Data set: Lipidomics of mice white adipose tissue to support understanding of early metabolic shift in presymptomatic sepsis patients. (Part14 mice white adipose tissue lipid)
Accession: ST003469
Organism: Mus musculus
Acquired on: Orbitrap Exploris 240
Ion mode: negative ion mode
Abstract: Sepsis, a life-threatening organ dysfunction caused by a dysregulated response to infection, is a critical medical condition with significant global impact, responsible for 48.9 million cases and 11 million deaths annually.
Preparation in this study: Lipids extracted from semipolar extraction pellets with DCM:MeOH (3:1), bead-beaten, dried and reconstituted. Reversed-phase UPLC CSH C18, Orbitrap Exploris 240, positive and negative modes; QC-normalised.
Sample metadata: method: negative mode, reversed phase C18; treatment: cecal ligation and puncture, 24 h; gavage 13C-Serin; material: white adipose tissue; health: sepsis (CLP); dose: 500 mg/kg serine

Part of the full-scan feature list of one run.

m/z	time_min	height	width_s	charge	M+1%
736.491	6.19	1.0e6	6	1	47
976.132	6.20	5.7e6	9	1	89
763.561	6.21	5.2e6	7	1	38
894.205	6.21	1.3e6	8	1	85
297.047	6.21	1.1e6	7	-	-
782.534	6.24	2.8e6	8	1	48
718.481	6.28	1.8e7	6	1	47
762.530	6.28	1.1e6	8	-	-
786.469	6.29	1.0e6	6	1	53
729.178	6.33	5.9e7	6	1	68
593.122	6.33	2.5e7	6	1	55
683.172	6.33	1.1e7	6	1	63
828.094	6.33	2.6e6	5	1	61
818.066	6.33	2.1e6	5	1	78
521.082	6.33	2.0e6	6	1	48
611.133	6.33	1.4e6	6	1	63
800.544	6.34	6.0e6	8	1	47
797.165	6.34	3.5e6	6	1	68
746.168	6.34	1.9e6	6	1	64
694.481	6.34	1.1e6	20	-	-
719.149	6.35	3.1e6	6	1	71
817.157	6.37	1.5e6	6	1	82
826.560	6.38	2.6e6	7	1	50
871.533	6.38	1.4e6	6	1	46
570.474	6.43	4.7e6	7	1	38
638.461	6.43	3.7e6	7	1	35
560.445	6.43	2.5e6	7	1	36
587.464	6.44	1.7e6	7	1	37
524.468	6.44	1.5e6	7	1	40
649.333	6.44	9.8e5	7	1	41
618.450	6.49	2.2e6	8	1	36
744.497	6.53	2.8e6	18	1	47
784.550	6.55	1.4e6	7	1	42
828.094	6.56	8.5e6	5	1	64
818.066	6.56	4.8e6	5	1	74
762.504	6.56	1.1e6	7	1	50
734.534	6.56	1.0e6	22	1	35
719.149	6.57	5.0e6	6	1	60
799.142	6.57	4.0e6	5	1	80
746.168	6.57	3.8e6	6	1	69
755.174	6.57	1.6e6	6	-	-
797.165	6.58	5.5e6	6	1	65
756.174	6.58	1.4e6	6	1	73
593.122	6.60	1.8e8	6	1	57
683.172	6.60	3.1e7	6	1	63
639.128	6.60	6.6e6	6	1	54
202.079	6.60	3.7e6	7	1	11
521.082	6.60	1.3e6	7	1	47
203.087	6.60	1.1e6	7	-	-
740.547	6.61	1.5e6	9	1	40
800.544	6.62	9.9e6	7	1	48
868.531	6.62	9.9e5	8	1	56
249.978	6.68	1.6e6	9	-	-
235.926	6.68	1.3e6	9	-	-
546.189	6.69	4.0e6	9	1	33
550.183	6.69	1.2e6	9	1	31
225.897	6.69	1.0e6	9	-	-
206.973	6.70	1.1e7	11	1	4
644.466	6.70	4.1e6	7	1	37
547.322	6.70	2.8e6	5	1	30
591.329	6.70	2.4e6	9	1	33
531.350	6.70	1.4e6	5	1	34
221.025	6.70	1.4e6	12	1	7
556.218	6.71	4.5e6	7	1	31
610.254	6.71	1.8e6	7	1	44
239.949	6.71	1.2e6	9	1	6
600.225	6.72	1.5e6	8	1	46
311.169	6.72	1.2e6	7	1	21
421.226	6.73	1.4e6	7	1	27
325.184	6.73	1.3e6	6	1	19
762.469	6.76	1.2e6	8	1	44
694.481	6.79	1.7e7	9	1	42
826.560	6.80	2.5e6	11	1	50
747.565	6.81	9.1e6	8	1	48
859.533	6.82	1.0e6	10	1	47
909.549	6.84	1.5e6	7	1	56
758.534	6.85	1.1e6	12	1	48
850.559	6.86	1.4e7	7	1	55
893.155	6.88	1.5e6	10	1	85
750.529	6.95	2.9e6	8	1	46
876.575	6.97	3.7e6	13	1	55
720.497	7.02	3.9e6	23	1	46
782.637	7.04	1.2e6	8	1	49
788.544	7.07	1.1e6	9	1	47
834.529	7.13	2.2e6	9	1	70
670.481	7.15	3.2e6	12	1	40
712.492	7.15	1.1e6	7	1	49
776.544	7.22	4.3e7	8	1	47
844.531	7.22	2.2e6	9	1	50
730.251	7.22	1.0e6	6	1	51
732.497	7.23	1.9e6	8	1	48
585.329	7.23	1.2e6	8	1	54
572.489	7.24	2.4e6	8	1	39
906.502	7.24	1.2e6	9	1	50
640.476	7.27	1.3e6	8	1	38
885.549	7.33	1.6e7	8	1	53
826.560	7.37	3.0e7	8	1	51
762.508	7.37	6.4e6	8	1	56
894.547	7.37	1.5e6	9	1	50
670.481	7.41	4.6e6	11	1	41
760.513	7.41	1.1e6	11	-	-
584.489	7.42	1.2e6	7	1	39
720.497	7.47	2.8e6	14	1	47
747.517	7.56	1.8e6	10	1	44
749.581	7.56	1.4e6	8	1	44
789.144	7.56	1.3e6	8	1	72
743.139	7.57	2.4e7	8	1	71
833.189	7.57	1.9e6	7	1	83
817.156	7.58	1.5e6	7	1	82
852.575	7.59	6.8e6	12	1	52
788.523	7.59	4.6e6	9	1	53
803.196	7.63	1.3e6	8	1	70
810.527	7.66	2.2e6	8	1	50
834.565	7.66	1.6e6	8	1	55
696.497	7.67	1.2e6	15	1	43
802.560	7.69	3.2e7	11	1	48
667.141	7.69	1.0e7	8	1	64
595.101	7.69	2.6e6	7	1	49
870.547	7.69	1.9e6	13	1	49
932.517	7.70	1.2e6	12	1	47
658.482	7.71	1.1e6	9	1	42
780.576	7.75	1.6e6	9	1	50
688.492	7.79	2.3e6	9	1	47
708.497	7.83	2.6e6	8	1	47
743.139	7.91	1.3e6	8	1	68
734.536	7.91	1.1e6	9	1	48
828.575	7.92	1.5e7	10	1	51
896.563	7.93	1.0e6	10	1	52
786.528	7.94	1.1e6	10	1	54
738.507	7.95	1.0e7	9	1	49
746.513	8.04	1.6e6	8	1	52
1032.091	8.05	2.8e6	9	1	83
714.507	8.05	2.6e6	9	1	48
1030.093	8.05	2.2e6	8	1	84
1044.118	8.06	2.8e6	11	1	54
968.223	8.06	1.3e6	8	1	76
1019.221	8.06	1.2e6	9	1	81
836.581	8.07	1.2e6	9	1	50
1021.196	8.08	5.5e6	9	1	91
943.204	8.08	2.4e6	8	1	61
942.206	8.08	1.9e6	8	-	-
239.060	8.09	9.5e6	9	-	-
223.028	8.09	5.6e6	9	-	-
941.205	8.09	1.9e6	8	-	-
297.047	8.09	1.7e6	8	-	-
313.078	8.11	1.4e7	9	1	23
387.097	8.11	1.7e6	9	1	31
951.234	8.12	3.9e7	9	1	88
240.059	8.12	1.2e6	9	1	11
461.116	8.12	1.1e6	9	1	39
1050.151	8.13	7.8e6	10	1	85
1042.120	8.13	6.3e6	11	1	68
1040.122	8.13	5.6e6	11	1	94
932.518	8.13	1.1e6	9	1	51
802.560	8.14	2.9e7	10	1	47
870.547	8.14	1.8e6	10	1	53
696.497	8.15	1.5e6	10	1	44
760.549	8.16	3.7e6	10	1	46
202.079	8.16	1.7e6	14	-	-
764.523	8.19	6.7e6	10	1	46
789.144	8.19	2.7e6	8	1	73
743.139	8.21	3.3e7	8	1	70
797.604	8.22	4.9e6	9	1	47
833.189	8.22	3.9e6	8	1	78
736.550	8.22	2.2e6	10	1	46
714.508	8.29	2.7e6	10	1	47
567.088	8.29	1.1e6	8	1	44
790.560	8.30	7.8e6	10	1	46
828.575	8.30	5.8e6	14	1	54
810.565	8.30	2.7e6	9	1	50
667.141	8.33	1.5e6	8	1	67
722.513	8.35	2.9e6	10	1	45
746.512	8.36	2.7e7	9	1	49
814.500	8.36	1.6e6	9	1	45
762.565	8.50	1.4e6	23	1	48
740.523	8.55	3.9e6	10	1	48
816.575	8.57	1.4e6	13	-	-
666.492	8.58	1.7e7	8	1	41
588.476	8.58	8.5e6	9	1	39
615.495	8.58	6.2e6	9	1	42
677.364	8.59	2.7e6	9	1	41
598.505	8.61	1.7e7	8	1	40
552.499	8.61	4.3e6	8	1	35
687.393	8.61	2.3e6	9	1	40
697.422	8.61	1.3e6	9	1	47
772.528	8.62	1.6e6	11	1	51
713.341	8.62	1.0e6	9	1	36
646.481	8.64	1.6e6	9	1	38
722.513	8.69	2.1e6	10	1	45
812.581	8.74	1.6e6	11	1	49
714.508	8.78	2.8e6	9	1	48
748.528	8.78	2.2e6	12	1	49
672.497	8.90	1.3e7	10	1	42
740.523	8.96	1.3e6	14	-	-
722.513	9.06	3.9e7	10	1	45
852.470	9.06	1.5e6	10	1	47
854.591	9.07	2.3e6	10	1	51
790.500	9.07	2.3e6	10	1	46
692.508	9.07	1.4e6	7	1	43
817.157	9.09	1.3e6	8	1	75
775.597	9.11	1.1e6	10	1	46
878.591	9.13	2.5e6	10	1	55
748.528	9.21	5.4e6	14	1	48
778.560	9.23	1.3e7	10	1	46
698.513	9.47	3.5e6	14	1	41
872.562	9.47	3.4e6	19	1	50
934.533	9.47	1.7e6	20	-	-
794.547	9.47	1.2e6	20	1	54
804.576	9.55	1.3e8	13	1	48
202.079	9.55	1.0e6	15	1	15
817.157	9.58	1.9e6	12	1	78
206.973	9.68	6.8e6	140	-	-
600.521	9.68	3.0e6	9	1	41
766.539	9.75	1.2e6	11	1	57
671.398	9.75	1.1e6	10	1	43
681.427	9.75	9.7e5	10	1	43
582.510	9.77	8.4e6	9	1	39
650.497	9.77	2.5e6	9	1	44
572.481	9.77	1.5e6	9	1	38
788.544	9.81	2.3e6	12	1	46
854.591	9.84	1.0e7	11	1	51
790.539	9.84	6.0e6	10	1	54
898.578	9.86	1.3e6	16	1	51
830.591	9.87	1.8e7	15	1	50
803.105	9.89	1.4e6	9	1	71
698.513	10.03	1.2e6	11	1	44
748.528	10.14	1.7e6	11	1	47
965.195	10.23	1.7e6	10	1	88
724.528	10.23	1.3e6	13	1	45
830.591	10.25	8.2e6	13	1	51
249.978	10.27	5.3e6	3	-	-
235.926	10.27	4.1e6	3	-	-
239.949	10.27	1.7e6	3	-	-
225.897	10.27	1.4e6	3	-	-
352.853	10.27	1.3e6	3	-	-
205.988	10.27	1.0e6	3	-	-
231.932	10.27	1.0e6	3	-	-
221.025	10.27	1.0e6	54	-	-
686.513	10.29	1.7e6	12	1	43
716.523	10.33	1.8e7	12	1	46
784.511	10.34	1.4e6	11	1	44
1025.161	10.35	1.5e6	10	1	96
1106.110	10.52	3.0e6	14	1	85
743.139	10.52	2.1e6	10	1	69
1116.139	10.53	5.2e6	13	1	65
1114.141	10.53	4.3e6	13	1	103
1124.170	10.53	3.4e6	12	1	99
1104.112	10.53	2.1e6	14	1	93
1095.217	10.55	3.4e6	12	1	96
1094.241	10.55	1.2e6	13	-	-
1017.222	10.56	2.4e6	11	-	-
1016.225	10.56	1.9e6	11	-	-
202.079	10.56	1.4e6	10	1	11
1045.241	10.56	1.1e6	12	-	-
834.526	10.57	1.6e6	12	-	-
1127.170	10.58	1.9e6	12	1	60
223.028	10.59	4.1e6	11	-	-
1015.224	10.59	1.9e6	10	-	-
1018.222	10.59	1.6e6	11	1	69
1025.253	10.60	2.5e7	10	1	101
766.539	10.60	2.2e7	11	1	49
313.078	10.60	5.7e6	10	1	24
239.060	10.60	5.3e6	11	-	-
818.591	10.60	1.9e6	14	1	48
387.097	10.60	1.8e6	10	1	30
1093.240	10.60	1.3e6	12	-	-
1042.242	10.62	1.7e6	12	1	104
896.497	10.63	1.1e6	11	-	-
742.539	10.66	6.3e6	14	1	44
792.552	10.74	1.2e6	10	1	54
584.526	10.82	2.8e6	10	1	41
788.581	10.86	1.9e6	13	1	49
830.591	10.86	1.2e6	14	1	52
764.581	10.98	1.5e6	13	1	46
818.591	11.04	2.1e6	13	1	51
742.539	11.05	2.9e6	12	1	48
750.544	11.13	9.4e6	12	1	47
774.544	11.17	1.6e6	12	-	-
656.283	11.18	1.1e6	10	1	39
732.314	11.45	1.6e6	11	1	43
674.513	11.50	1.1e6	12	1	46
752.559	11.66	1.3e6	12	1	48
742.539	11.72	1.1e6	12	1	48
700.528	11.84	1.6e7	12	1	42
768.515	11.84	1.2e6	12	1	46
750.544	12.06	3.3e6	13	1	49
726.544	12.17	1.4e6	15	1	49
806.591	12.27	1.4e6	14	1	48
855.659	12.63	1.2e6	12	1	55
832.606	12.68	1.2e7	14	1	51
900.594	12.69	1.1e6	14	1	51
1011.200	12.85	1.3e6	13	1	97
794.570	12.92	1.8e6	13	-	-
965.195	13.10	3.5e6	7	1	92
875.145	13.10	1.3e6	7	1	80
752.340	13.15	9.9e5	4	1	44
724.609	13.18	1.1e6	6	1	41
1190.157	13.19	4.6e6	6	1	77
1180.127	13.19	4.0e6	5	1	75
1178.124	13.19	2.2e6	5	1	110
1099.271	13.21	4.5e7	5	1	104
239.060	13.21	1.5e7	5	-	-
223.028	13.21	1.4e7	5	-	-
313.078	13.21	5.9e6	5	1	20
1091.241	13.21	5.1e6	4	1	65
1169.242	13.21	3.9e6	5	1	97
1089.243	13.21	3.8e6	5	1	105
1188.159	13.21	3.4e6	5	1	99
1116.269	13.21	2.3e6	5	1	104
387.097	13.21	2.3e6	5	1	32
240.058	13.21	2.1e6	5	1	10
224.027	13.21	1.7e6	4	1	10
225.025	13.21	1.3e6	5	-	-
297.047	13.21	1.1e6	5	1	18
202.079	13.22	3.5e6	5	1	16
1198.189	13.22	2.5e6	5	1	113
241.056	13.22	1.6e6	5	-	-
203.087	13.22	1.1e6	6	-	-
1115.210	13.22	1.1e6	4	1	49
966.195	13.23	9.1e6	4	1	92
965.195	13.23	9.0e6	4	-	-
875.144	13.23	3.6e6	4	1	85
1167.258	13.23	1.8e6	6	1	101
1071.167	13.23	1.6e6	5	1	97
884.637	13.23	1.2e6	6	1	50
714.544	13.23	1.1e6	6	1	52
744.554	13.24	3.0e7	5	1	48
812.542	13.24	3.3e6	5	1	51
874.512	13.24	1.1e6	5	1	49
752.559	13.25	1.5e6	5	1	54
778.356	13.26	1.2e6	4	1	52
770.570	13.26	1.0e6	5	1	47
1011.200	13.28	1.7e6	5	1	100
843.660	13.30	1.3e6	5	1	48
692.583	13.31	1.1e6	5	1	43
784.345	13.33	1.1e6	5	1	50
677.545	13.40	1.6e6	5	1	37
609.557	13.40	1.4e6	5	1	43
1025.162	13.41	1.3e7	5	1	100
873.670	13.41	1.2e7	4	1	53
1013.199	13.41	4.0e6	7	-	-
941.657	13.41	1.9e6	4	1	51
846.622	13.41	1.1e6	5	-	-
870.622	13.42	1.7e6	5	1	55
778.575	13.43	3.7e6	4	1	51
847.658	13.43	1.4e6	5	1	56
726.625	13.43	1.3e6	3	1	43
951.233	13.44	2.6e6	3	1	89
681.524	13.45	1.1e6	4	1	49
1011.200	13.46	4.8e6	7	1	90
1014.199	13.46	2.4e6	7	1	58
692.340	13.49	1.5e6	3	1	40
684.314	13.49	1.2e6	4	1	40
1079.188	13.50	1.3e6	3	1	91
965.195	13.51	2.0e7	4	1	95
875.145	13.51	7.2e6	4	1	88
803.105	13.51	1.2e6	4	1	65
1175.178	13.54	1.0e6	21	1	110
951.233	13.55	1.7e7	3	1	86
815.178	13.55	1.7e6	3	1	74
906.229	13.55	1.3e6	3	1	72
905.228	13.55	1.3e6	4	-	-
760.346	13.55	1.1e6	5	1	53
710.330	13.55	1.0e6	5	1	42
680.583	13.56	8.7e6	3	1	49
670.554	13.56	6.2e6	3	1	69
748.570	13.56	6.0e6	3	1	47
654.568	13.56	3.9e6	3	1	49
697.573	13.56	3.9e6	3	1	38
722.555	13.56	2.9e6	3	1	44
644.539	13.56	2.7e6	3	1	52
759.443	13.56	9.8e5	4	1	39
206.973	13.57	2.6e6	21	1	7
728.559	13.58	8.7e6	4	1	45
796.547	13.58	1.1e6	5	1	56
1130.173	13.58	1.0e6	3	-	-
1011.200	13.61	3.4e6	3	1	82
1190.279	13.61	3.3e6	4	1	107
1241.277	13.61	3.1e6	5	1	119
1254.148	13.61	2.1e6	3	1	75
1253.149	13.61	1.2e6	3	-	-
1165.260	13.62	4.3e6	4	1	83
202.079	13.62	4.1e6	5	1	13
1163.262	13.62	3.1e6	4	1	106
1262.178	13.62	2.6e6	5	1	121
225.025	13.62	1.8e6	4	-	-
778.575	13.62	1.4e6	5	1	58
203.087	13.62	1.3e6	5	-	-
1173.290	13.63	4.8e7	4	1	111
857.675	13.63	2.3e7	5	1	56
223.028	13.63	1.7e7	4	-	-
239.060	13.63	1.5e7	4	-	-
313.078	13.63	8.0e6	4	1	25
925.662	13.63	2.9e6	5	1	58
1272.208	13.63	2.7e6	5	1	110
240.058	13.63	2.1e6	4	1	12
224.027	13.63	1.8e6	4	-	-
297.047	13.63	1.7e6	4	1	20
241.056	13.63	1.6e6	4	-	-
387.097	13.63	1.4e6	4	1	26
